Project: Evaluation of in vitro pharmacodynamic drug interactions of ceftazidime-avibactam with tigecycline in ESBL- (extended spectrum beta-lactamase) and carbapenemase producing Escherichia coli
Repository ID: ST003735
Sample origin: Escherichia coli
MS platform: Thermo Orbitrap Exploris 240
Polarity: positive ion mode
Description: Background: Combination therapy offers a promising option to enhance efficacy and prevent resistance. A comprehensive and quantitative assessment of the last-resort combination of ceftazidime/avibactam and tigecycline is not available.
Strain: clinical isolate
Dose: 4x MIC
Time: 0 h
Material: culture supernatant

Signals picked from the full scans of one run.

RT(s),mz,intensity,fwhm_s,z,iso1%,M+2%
583,501.314,1.1e6,9,1,19,-
584,318.166,3.2e6,16,1,14,-
584,244.165,1.9e6,17,-,-,-
584,241.118,1.2e6,8,-,-,-
584,384.176,1.1e6,10,1,15,-
584,575.303,8.3e5,5,-,-,-
584,576.287,6.4e5,12,-,-,-
584,272.172,6.2e5,7,-,-,-
585,340.187,3.2e6,10,1,17,-
585,206.102,1.2e6,9,-,-,-
585,267.109,1.1e6,9,1,21,30
586,203.114,1.5e6,7,-,-,-
586,259.142,1.3e6,7,-,-,-
587,72.081,5.4e6,4,-,-,-
587,287.171,4.5e6,11,-,-,-
587,553.801,2.2e6,20,-,-,-
587,328.198,2.1e6,6,1,14,-
587,331.172,1.5e6,7,-,-,-
587,311.135,7.6e5,8,-,-,-
587,192.087,7.4e5,23,-,-,-
587,430.193,6.3e5,7,-,-,-
588,511.251,4.1e6,31,1,22,-
588,357.188,2.4e6,6,1,16,-
588,626.313,1.4e6,12,1,25,-
588,427.182,1.2e6,6,-,-,-
588,261.144,1.1e6,12,-,-,-
588,301.151,7.6e5,7,-,-,-
589,118.086,6.8e6,5,-,-,-
589,288.203,3.1e6,8,1,15,-
589,246.145,2.7e6,10,-,-,-
589,161.092,1.9e6,4,-,-,-
589,303.166,1.6e6,8,1,16,-
589,536.319,1.4e6,9,1,24,-
589,386.253,9.0e5,6,-,-,-
589,274.140,8.9e5,10,-,-,-
589,243.145,8.1e5,17,-,-,-
590,304.150,1.7e6,8,-,-,-
590,598.319,9.5e5,9,-,-,-
590,617.361,8.1e5,8,1,30,-
590,269.151,8.0e5,12,-,-,-
590,288.174,7.3e5,10,-,-,-
590,287.135,6.4e5,10,-,-,-
591,203.103,2.1e6,8,-,-,-
592,90.055,6.5e6,6,-,-,-
592,298.187,2.2e6,14,-,-,-
592,129.066,6.3e5,8,-,-,-
593,334.161,3.7e6,9,1,17,-
593,265.085,3.5e6,8,1,12,5
593,74.060,2.5e6,22,-,-,-
593,465.201,2.1e6,10,-,-,-
593,616.293,1.9e6,8,1,26,-
593,473.188,6.7e5,16,-,-,-
593,201.123,6.5e5,12,-,-,-
593,275.124,6.3e5,11,-,-,-
594,86.096,7.1e6,53,-,-,-
594,104.071,5.5e6,15,-,-,-
594,274.176,1.2e6,18,1,15,-
594,118.086,7.4e6,11,-,-,-
594,90.055,6.3e6,14,-,-,-
594,376.171,2.9e6,10,1,19,-
594,410.192,7.1e5,9,-,-,-
595,468.209,1.9e6,9,1,20,-
596,287.148,1.3e6,9,-,-,-
597,76.039,2.6e6,6,-,-,-
597,390.187,2.6e6,10,1,20,-
597,483.256,1.7e6,9,1,24,-
597,437.250,1.2e6,9,1,20,-
598,408.176,1.9e6,8,1,22,-
598,594.298,6.5e5,9,-,-,-
599,186.124,5.1e6,9,2,18,-
599,161.092,4.2e6,11,1,6,-
599,269.111,2.2e6,9,1,11,-
599,291.142,1.9e6,8,1,15,-
599,258.145,1.7e6,4,-,-,-
599,269.170,1.5e6,7,-,-,-
599,269.168,1.5e6,5,-,-,-
599,269.151,1.3e6,9,-,-,-
599,274.187,8.4e5,9,-,-,-
599,269.173,6.4e5,6,2,29,-
599,488.308,6.3e5,13,1,31,-
600,423.260,6.1e6,12,1,23,3
600,260.197,1.1e6,10,-,-,-
601,258.110,3.5e6,7,1,10,-
601,170.092,2.2e6,10,-,-,-
601,284.171,1.4e6,9,1,19,17
601,432.209,6.8e5,6,-,-,-
601,533.232,6.2e5,13,1,29,-
602,446.297,2.5e6,11,-,-,-
602,258.156,9.0e5,8,-,-,-
602,450.187,7.8e5,8,-,-,-
602,473.224,7.5e5,10,-,-,-
603,120.065,7.4e6,25,-,-,-
604,72.081,5.6e6,22,-,-,-
604,493.250,4.9e6,5,1,21,4
604,148.060,2.2e6,9,-,-,-
604,248.126,1.2e6,10,-,-,-
604,72.079,1.1e6,11,-,-,-
605,334.161,4.3e6,9,1,14,-
605,537.219,1.5e6,6,1,31,-
605,580.282,1.3e6,5,1,26,63
